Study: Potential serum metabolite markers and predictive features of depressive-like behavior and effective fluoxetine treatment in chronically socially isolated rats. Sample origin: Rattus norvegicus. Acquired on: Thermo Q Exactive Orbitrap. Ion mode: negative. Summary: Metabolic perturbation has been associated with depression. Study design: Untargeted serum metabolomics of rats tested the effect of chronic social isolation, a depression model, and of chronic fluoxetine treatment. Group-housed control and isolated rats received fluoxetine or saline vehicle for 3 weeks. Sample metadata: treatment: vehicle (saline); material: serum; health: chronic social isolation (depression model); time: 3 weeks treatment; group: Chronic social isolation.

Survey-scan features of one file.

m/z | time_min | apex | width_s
305.069 | 5.27 | 1.5e4 | 13
153.020 | 5.27 | 1.4e4 | 23
240.029 | 5.27 | 1.1e4 | 17
281.090 | 5.27 | 1.0e4 | 17
269.948 | 5.27 | 9.9e3 | 33
162.941 | 5.27 | 8.5e3 | 20
267.047 | 5.27 | 8.2e3 | 13
92.929 | 5.33 | 5.0e4 | 40
234.008 | 5.33 | 4.1e4 | 13
201.054 | 5.33 | 3.1e4 | 13
263.077 | 5.33 | 3.0e4 | 37
413.105 | 5.33 | 2.5e4 | 17
269.990 | 5.33 | 2.4e4 | 13
121.945 | 5.33 | 2.4e4 | 50
539.286 | 5.33 | 2.2e4 | 17
154.997 | 5.33 | 1.2e4 | 34
339.054 | 5.33 | 1.2e4 | 23
232.983 | 5.33 | 8.0e3 | 30
429.082 | 5.39 | 7.3e4 | 13
187.862 | 5.39 | 3.4e4 | 34
167.838 | 5.39 | 2.9e4 | 27
206.050 | 5.39 | 1.9e4 | 31
312.975 | 5.39 | 1.7e4 | 17
133.015 | 5.39 | 1.7e4 | 23
120.998 | 5.39 | 1.4e4 | 37
143.072 | 5.39 | 1.2e4 | 100
233.028 | 5.39 | 9.1e3 | 40
277.002 | 5.44 | 2.6e5 | 24
456.072 | 5.44 | 5.4e4 | 17
197.046 | 5.44 | 3.8e4 | 24
431.142 | 5.44 | 2.8e4 | 14
189.859 | 5.44 | 2.6e4 | 41
291.098 | 5.44 | 2.3e4 | 20
343.140 | 5.44 | 1.9e4 | 13
171.833 | 5.44 | 1.8e4 | 34
143.866 | 5.44 | 1.5e4 | 20
294.065 | 5.44 | 1.3e4 | 23
114.935 | 5.44 | 7.9e3 | 24
472.066 | 5.50 | 2.5e5 | 20
162.840 | 5.50 | 8.6e4 | 34
523.108 | 5.50 | 8.1e4 | 14
122.026 | 5.50 | 7.5e4 | 17
148.042 | 5.50 | 6.3e4 | 20
243.075 | 5.50 | 5.6e4 | 14
521.072 | 5.50 | 4.4e4 | 20
367.045 | 5.50 | 3.9e4 | 20
279.052 | 5.50 | 3.8e4 | 14
82.030 | 5.50 | 2.9e4 | 20
337.039 | 5.50 | 2.8e4 | 30
341.080 | 5.50 | 2.7e4 | 17
280.950 | 5.50 | 2.6e4 | 20
153.032 | 5.50 | 2.2e4 | 24
255.822 | 5.50 | 2.0e4 | 31
480.126 | 5.50 | 1.9e4 | 20
307.969 | 5.50 | 1.9e4 | 20
555.238 | 5.50 | 1.5e4 | 14
361.086 | 5.50 | 1.3e4 | 17
139.904 | 5.50 | 9.6e3 | 90
353.034 | 5.50 | 8.0e3 | 17
467.061 | 5.55 | 4.7e5 | 17
349.089 | 5.55 | 4.7e5 | 17
91.004 | 5.55 | 3.5e5 | 20
111.021 | 5.55 | 3.0e5 | 17
331.078 | 5.55 | 2.6e5 | 17
110.026 | 5.55 | 2.4e5 | 17
375.130 | 5.55 | 2.0e5 | 20
230.115 | 5.55 | 2.0e5 | 17
419.094 | 5.55 | 1.8e5 | 24
487.132 | 5.55 | 1.7e5 | 14
200.057 | 5.55 | 1.4e5 | 17
152.036 | 5.55 | 1.3e5 | 17
363.105 | 5.55 | 1.2e5 | 17
160.843 | 5.55 | 1.0e5 | 34
140.037 | 5.55 | 9.5e4 | 20
404.967 | 5.55 | 9.1e4 | 17
406.963 | 5.55 | 8.9e4 | 17
244.060 | 5.55 | 6.1e4 | 17
244.029 | 5.55 | 5.1e4 | 20
311.050 | 5.55 | 4.8e4 | 17
371.005 | 5.55 | 3.9e4 | 17
408.960 | 5.55 | 3.5e4 | 20
495.118 | 5.55 | 2.8e4 | 14
60.767 | 5.55 | 2.7e4 | 14
474.184 | 5.55 | 2.7e4 | 21
124.042 | 5.55 | 2.5e4 | 17
373.002 | 5.55 | 2.4e4 | 17
525.105 | 5.55 | 2.4e4 | 14
293.110 | 5.55 | 2.3e4 | 17
357.055 | 5.55 | 2.2e4 | 14
69.761 | 5.55 | 2.0e4 | 14
391.100 | 5.55 | 2.0e4 | 17
357.075 | 5.55 | 1.9e4 | 14
509.217 | 5.55 | 1.9e4 | 14
297.956 | 5.55 | 1.8e4 | 21
372.105 | 5.55 | 1.7e4 | 14
125.874 | 5.55 | 1.7e4 | 54
329.045 | 5.55 | 1.7e4 | 31
98.908 | 5.55 | 1.7e4 | 70
123.972 | 5.55 | 1.6e4 | 17
569.254 | 5.55 | 1.6e4 | 20
145.042 | 5.55 | 9.3e3 | 20
484.067 | 5.61 | 4.1e5 | 14
424.103 | 5.61 | 3.0e5 | 14
66.010 | 5.61 | 1.2e5 | 34
318.021 | 5.61 | 1.1e5 | 17
475.066 | 5.61 | 5.9e4 | 14
583.256 | 5.61 | 4.4e4 | 14
758.355 | 5.61 | 3.8e4 | 17
505.077 | 5.61 | 3.7e4 | 10
320.018 | 5.61 | 3.6e4 | 14
525.270 | 5.61 | 3.0e4 | 17
151.041 | 5.61 | 2.7e4 | 20
151.027 | 5.61 | 1.6e4 | 14
469.001 | 5.61 | 1.5e4 | 14
111.010 | 5.61 | 1.3e4 | 37
150.993 | 5.61 | 1.2e4 | 20
106.982 | 5.61 | 8.7e3 | 14
160.041 | 5.67 | 4.0e5 | 20
230.997 | 5.67 | 3.8e5 | 17
86.000 | 5.67 | 2.7e5 | 27
261.007 | 5.67 | 2.4e5 | 20
269.067 | 5.67 | 1.5e5 | 14
197.809 | 5.67 | 1.4e5 | 37
173.010 | 5.67 | 1.3e5 | 17
536.209 | 5.67 | 1.2e5 | 14
135.972 | 5.67 | 7.5e4 | 107
246.992 | 5.67 | 7.0e4 | 20
188.987 | 5.67 | 6.6e4 | 17
152.999 | 5.67 | 6.2e4 | 24
481.001 | 5.67 | 5.2e4 | 14
145.052 | 5.67 | 4.9e4 | 110
93.010 | 5.67 | 3.6e4 | 17
380.175 | 5.67 | 3.3e4 | 34
324.975 | 5.67 | 3.0e4 | 20
159.034 | 5.67 | 2.6e4 | 17
570.194 | 5.67 | 2.4e4 | 10
79.957 | 5.67 | 2.2e4 | 34
85.030 | 5.67 | 2.2e4 | 120
554.316 | 5.67 | 2.0e4 | 20
257.820 | 5.67 | 1.5e4 | 34
60.000 | 5.67 | 1.4e4 | 14
161.023 | 5.67 | 9.0e3 | 34
231.099 | 5.73 | 1.8e5 | 24
158.047 | 5.73 | 8.7e4 | 27
533.144 | 5.73 | 6.1e4 | 14
473.181 | 5.73 | 6.1e4 | 17
755.290 | 5.73 | 3.7e4 | 14
414.096 | 5.73 | 1.8e4 | 14
260.078 | 5.73 | 1.5e4 | 17
156.006 | 5.73 | 1.4e4 | 84
181.034 | 5.73 | 1.0e4 | 14
173.058 | 5.78 | 4.1e5 | 20
155.047 | 5.78 | 5.7e4 | 24
236.971 | 5.78 | 5.3e4 | 17
507.165 | 5.78 | 4.8e4 | 14
567.129 | 5.78 | 3.1e4 | 14
807.432 | 5.78 | 2.3e4 | 14
236.052 | 5.78 | 2.2e4 | 17
294.094 | 5.78 | 1.5e4 | 17
232.976 | 5.84 | 2.0e5 | 17
389.120 | 5.84 | 1.8e5 | 20
336.152 | 5.84 | 8.4e4 | 20
282.135 | 5.84 | 8.3e4 | 20
235.069 | 5.84 | 7.9e4 | 13
619.272 | 5.84 | 6.4e4 | 33
470.349 | 5.84 | 5.9e4 | 17
206.083 | 5.84 | 5.6e4 | 23
362.101 | 5.84 | 5.2e4 | 20
208.062 | 5.84 | 3.6e4 | 20
186.093 | 5.84 | 3.1e4 | 17
281.248 | 5.84 | 3.0e4 | 14
153.020 | 5.84 | 2.8e4 | 13
311.077 | 5.84 | 2.5e4 | 13
364.098 | 5.84 | 1.6e4 | 13
411.102 | 5.84 | 1.4e4 | 20
209.013 | 5.84 | 1.4e4 | 17
276.018 | 5.84 | 1.2e4 | 33
263.023 | 5.84 | 1.0e4 | 17
68.014 | 5.84 | 9.2e3 | 37
89.047 | 5.89 | 6.6e4 | 23
199.806 | 5.89 | 6.4e4 | 34
362.153 | 5.89 | 4.0e4 | 40
468.333 | 5.89 | 3.6e4 | 13
135.031 | 5.89 | 2.6e4 | 73
144.083 | 5.89 | 2.5e4 | 20
502.157 | 5.89 | 2.4e4 | 23
279.233 | 5.89 | 2.3e4 | 13
399.148 | 5.89 | 2.1e4 | 17
432.151 | 5.89 | 1.7e4 | 20
144.104 | 5.89 | 1.6e4 | 17
303.054 | 5.89 | 1.6e4 | 13
364.017 | 5.89 | 1.3e4 | 30
511.254 | 5.89 | 1.3e4 | 20
216.057 | 5.89 | 1.2e4 | 47
218.036 | 5.89 | 1.1e4 | 47
138.972 | 5.89 | 8.7e3 | 47
126.032 | 5.89 | 8.1e3 | 33
251.086 | 5.95 | 3.2e5 | 13
129.057 | 5.95 | 2.7e5 | 30
86.000 | 5.95 | 2.7e5 | 23
204.052 | 5.95 | 1.8e5 | 17
203.038 | 5.95 | 1.7e5 | 60
444.333 | 5.95 | 1.1e5 | 13
287.063 | 5.95 | 1.1e5 | 13
105.003 | 5.95 | 8.5e4 | 13
133.052 | 5.95 | 8.1e4 | 146
219.032 | 5.95 | 5.3e4 | 50
255.233 | 5.95 | 4.5e4 | 13
217.053 | 5.95 | 4.3e4 | 57
745.502 | 5.95 | 3.7e4 | 17
185.058 | 5.95 | 3.6e4 | 13
248.922 | 5.95 | 3.5e4 | 63
159.031 | 5.95 | 3.1e4 | 73
126.021 | 5.95 | 3.1e4 | 37
93.010 | 5.95 | 3.0e4 | 23
773.535 | 5.95 | 2.5e4 | 17
269.947 | 5.95 | 1.9e4 | 59
188.094 | 5.95 | 1.7e4 | 20
233.048 | 5.95 | 1.6e4 | 43
107.025 | 5.95 | 1.6e4 | 80
319.228 | 5.95 | 1.6e4 | 43
292.086 | 5.95 | 1.5e4 | 13
103.041 | 6.00 | 3.7e5 | 13
308.117 | 6.00 | 2.8e5 | 33
188.036 | 6.00 | 2.5e5 | 17
144.047 | 6.00 | 2.4e5 | 17
280.078 | 6.00 | 2.1e5 | 17
805.417 | 6.00 | 1.4e5 | 17
747.519 | 6.00 | 5.6e4 | 17
315.084 | 6.00 | 5.0e4 | 10
332.073 | 6.00 | 4.8e4 | 10
253.035 | 6.00 | 4.8e4 | 23
190.073 | 6.00 | 4.1e4 | 20
261.073 | 6.00 | 2.4e4 | 34
391.125 | 6.00 | 2.4e4 | 20
195.034 | 6.00 | 1.4e4 | 53
172.099 | 6.06 | 4.6e5 | 20
510.230 | 6.06 | 1.9e5 | 13
301.056 | 6.06 | 1.7e5 | 23
280.086 | 6.06 | 1.3e5 | 16
347.098 | 6.06 | 1.1e5 | 13
468.172 | 6.06 | 1.0e5 | 30
71.014 | 6.06 | 9.3e4 | 40
390.158 | 6.06 | 6.6e4 | 23
398.167 | 6.06 | 6.2e4 | 23
481.183 | 6.06 | 5.0e4 | 13
137.037 | 6.06 | 4.9e4 | 17
425.102 | 6.06 | 4.8e4 | 20
199.073 | 6.06 | 4.0e4 | 13
140.109 | 6.06 | 3.6e4 | 20
173.094 | 6.06 | 3.3e4 | 13
350.128 | 6.06 | 3.3e4 | 20
456.041 | 6.06 | 3.0e4 | 23
406.153 | 6.06 | 3.0e4 | 30
454.044 | 6.06 | 2.9e4 | 23
253.060 | 6.06 | 2.8e4 | 17
236.060 | 6.06 | 2.7e4 | 23
510.251 | 6.06 | 2.4e4 | 20
194.119 | 6.06 | 2.4e4 | 23
181.018 | 6.06 | 2.3e4 | 20
393.115 | 6.06 | 2.2e4 | 13
218.081 | 6.06 | 2.1e4 | 16
601.265 | 6.06 | 1.9e4 | 17
833.519 | 6.06 | 1.8e4 | 30
364.052 | 6.06 | 1.7e4 | 27
119.026 | 6.06 | 1.6e4 | 110
389.161 | 6.06 | 1.6e4 | 30
412.182 | 6.06 | 1.4e4 | 16
382.172 | 6.06 | 1.4e4 | 43
115.016 | 6.06 | 1.4e4 | 109
367.051 | 6.06 | 1.4e4 | 43
230.140 | 6.06 | 1.4e4 | 23
544.214 | 6.06 | 1.3e4 | 13
346.168 | 6.06 | 1.1e4 | 23
585.288 | 6.11 | 3.8e5 | 13
248.150 | 6.11 | 2.7e5 | 20
328.117 | 6.11 | 2.0e5 | 23
447.134 | 6.11 | 1.6e5 | 13
299.157 | 6.11 | 1.4e5 | 37
152.109 | 6.11 | 9.7e4 | 20
115.078 | 6.11 | 8.0e4 | 23
377.118 | 6.11 | 5.9e4 | 27
592.305 | 6.11 | 4.5e4 | 13
138.032 | 6.11 | 4.4e4 | 83
723.496 | 6.11 | 3.5e4 | 30
607.269 | 6.11 | 3.4e4 | 13
309.044 | 6.11 | 2.8e4 | 13
594.204 | 6.11 | 2.8e4 | 20
416.123 | 6.11 | 2.5e4 | 23
179.116 | 6.11 | 2.5e4 | 20
110.099 | 6.11 | 2.4e4 | 20
360.128 | 6.11 | 2.1e4 | 30
392.065 | 6.11 | 2.0e4 | 30
134.099 | 6.11 | 2.0e4 | 20
472.078 | 6.11 | 1.8e4 | 27
254.164 | 6.11 | 1.2e4 | 13
73.037 | 6.11 | 1.0e4 | 13
246.992 | 6.17 | 2.3e5 | 13
89.002 | 6.17 | 5.4e4 | 40
393.037 | 6.17 | 4.0e4 | 20
193.036 | 6.17 | 1.1e4 | 33
168.031 | 6.17 | 7.7e3 | 37
286.003 | 6.22 | 2.2e5 | 13
268.049 | 6.22 | 5.8e4 | 13
288.109 | 6.22 | 4.0e4 | 17
305.033 | 6.22 | 3.1e4 | 13
354.159 | 6.22 | 1.5e4 | 13
458.038 | 6.22 | 8.4e3 | 17
92.035 | 6.28 | 2.8e5 | 77
250.064 | 6.28 | 2.8e5 | 13
221.067 | 6.28 | 1.3e5 | 27
153.020 | 6.28 | 8.6e4 | 13
109.031 | 6.28 | 6.2e4 | 20
642.261 | 6.28 | 5.3e4 | 13
173.083 | 6.28 | 4.1e4 | 17
247.003 | 6.28 | 3.0e4 | 13
379.161 | 6.28 | 1.7e4 | 33
284.062 | 6.28 | 1.6e4 | 17
270.046 | 6.28 | 1.3e4 | 30
201.039 | 6.28 | 9.2e3 | 20
91.004 | 6.34 | 4.9e5 | 30
187.043 | 6.34 | 1.6e5 | 60
242.052 | 6.34 | 8.6e4 | 46
738.508 | 6.34 | 5.4e4 | 13
186.046 | 6.34 | 4.2e4 | 57
293.630 | 6.34 | 3.0e4 | 17
286.622 | 6.34 | 2.6e4 | 20
348.112 | 6.34 | 2.1e4 | 17
695.467 | 6.34 | 2.1e4 | 30
229.083 | 6.34 | 1.9e4 | 13
260.002 | 6.34 | 1.5e4 | 40
740.523 | 6.34 | 1.4e4 | 17
191.011 | 6.34 | 1.1e4 | 57
285.082 | 6.34 | 1.1e4 | 13
121.945 | 6.34 | 8.2e3 | 13
482.134 | 6.39 | 1.2e5 | 13
346.108 | 6.39 | 8.5e4 | 13
671.466 | 6.39 | 4.4e4 | 30
218.067 | 6.39 | 4.2e4 | 36
160.045 | 6.39 | 1.5e4 | 57
99.046 | 6.39 | 1.2e4 | 100
767.544 | 6.39 | 1.2e4 | 20
143.866 | 6.39 | 1.2e4 | 13
194.083 | 6.39 | 1.1e4 | 53
132.869 | 6.45 | 4.7e5 | 13
313.093 | 6.45 | 4.2e5 | 13
395.080 | 6.45 | 1.5e5 | 13
71.014 | 6.45 | 9.3e4 | 23
363.112 | 6.45 | 7.8e4 | 13
297.055 | 6.45 | 3.1e4 | 17
61.989 | 6.45 | 2.9e4 | 36
212.042 | 6.50 | 2.8e5 | 10
379.013 | 6.50 | 2.3e5 | 20
185.023 | 6.50 | 1.6e5 | 13
247.063 | 6.50 | 8.1e4 | 10
74.025 | 6.50 | 7.6e4 | 13
306.102 | 6.50 | 5.6e4 | 20
714.508 | 6.50 | 2.8e4 | 13
259.963 | 6.50 | 2.7e4 | 20
173.046 | 6.50 | 2.4e4 | 29
480.115 | 6.56 | 3.9e5 | 16
103.041 | 6.56 | 3.7e5 | 36
453.096 | 6.56 | 3.0e5 | 13
168.982 | 6.56 | 2.3e5 | 20
75.009 | 6.56 | 1.8e5 | 83
203.068 | 6.56 | 1.2e5 | 20
710.267 | 6.56 | 1.2e5 | 13
247.028 | 6.56 | 8.6e4 | 13
173.058 | 6.56 | 4.8e4 | 23
93.010 | 6.56 | 4.7e4 | 36
380.175 | 6.56 | 4.4e4 | 13
255.992 | 6.56 | 4.1e4 | 10
73.030 | 6.56 | 3.2e4 | 66
321.119 | 6.56 | 3.0e4 | 13
391.088 | 6.56 | 2.6e4 | 16
136.992 | 6.56 | 2.1e4 | 23
742.538 | 6.56 | 2.0e4 | 20
672.469 | 6.56 | 2.0e4 | 23
153.032 | 6.56 | 1.6e4 | 26
673.480 | 6.56 | 1.4e4 | 20
217.977 | 6.56 | 1.3e4 | 63
276.077 | 6.56 | 1.3e4 | 16
69.035 | 6.56 | 1.0e4 | 46
289.039 | 6.61 | 5.0e5 | 10
112.987 | 6.61 | 4.9e5 | 56
163.062 | 6.61 | 4.7e5 | 16
246.008 | 6.61 | 3.6e5 | 10
86.000 | 6.61 | 3.1e5 | 33
279.614 | 6.61 | 2.9e5 | 16
228.010 | 6.61 | 2.6e5 | 13
164.059 | 6.61 | 2.6e5 | 13
433.114 | 6.61 | 2.3e5 | 13
116.930 | 6.61 | 2.2e5 | 20
512.268 | 6.61 | 2.2e5 | 20
191.021 | 6.61 | 1.9e5 | 63
173.998 | 6.61 | 1.6e5 | 13
251.077 | 6.61 | 1.4e5 | 16
261.079 | 6.61 | 1.2e5 | 16
337.039 | 6.61 | 1.1e5 | 13
113.026 | 6.61 | 1.1e5 | 46
